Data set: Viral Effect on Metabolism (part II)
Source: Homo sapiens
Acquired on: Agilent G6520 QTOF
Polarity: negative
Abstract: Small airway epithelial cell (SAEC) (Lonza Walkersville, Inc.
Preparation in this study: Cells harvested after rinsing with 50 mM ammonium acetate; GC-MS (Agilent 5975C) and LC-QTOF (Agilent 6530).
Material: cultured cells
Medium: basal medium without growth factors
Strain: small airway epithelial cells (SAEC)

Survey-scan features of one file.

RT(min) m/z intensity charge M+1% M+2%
30.02 241.217 1.8e3 - - -
30.04 344.987 1.8e3 - - -
30.41 275.106 2.0e3 - - -
30.42 581.366 1.7e3 1 40 -
30.52 263.043 1.8e3 - - -
30.71 263.040 2.0e3 - - -
30.72 230.990 2.6e3 - - -
31.27 258.921 1.9e3 - - -
31.29 1176.236 8.6e3 1 38 9
31.29 1041.042 2.9e3 - - -
31.29 261.057 2.2e3 - - -
31.29 984.998 1.9e3 - - -
31.29 311.168 1.9e3 - - -
31.29 956.976 1.7e3 - - -
31.32 249.020 5.1e3 - - -
31.32 230.993 2.1e3 - - -
31.41 194.936 1.7e3 - - -
31.44 263.041 1.9e3 - - -
31.46 274.054 2.0e3 - - -
31.47 210.927 1.7e3 - - -
31.57 230.989 2.6e3 - - -
31.66 263.042 1.8e3 - - -
31.87 249.026 6.0e3 - - -
32.02 230.988 2.1e3 - - -
32.24 230.991 2.4e3 - - -
32.47 253.070 1.7e3 - - -
32.56 263.040 1.8e3 - - -
32.59 271.083 2.0e3 - - -
32.61 180.992 2.1e3 - - -
32.77 275.105 1.9e3 - - -
32.86 230.990 2.4e3 - - -
33.04 263.043 2.0e3 - - -
33.07 286.101 1.8e3 - - -
33.16 982.993 1.4e5 1 21 3
33.16 1033.988 3.0e4 1 22 -
33.16 955.972 2.3e4 1 20 33
33.16 1176.236 2.3e4 1 36 -
33.16 996.011 2.1e4 1 19 -
33.16 1040.041 1.7e4 1 25 -
33.16 967.999 1.5e4 - - -
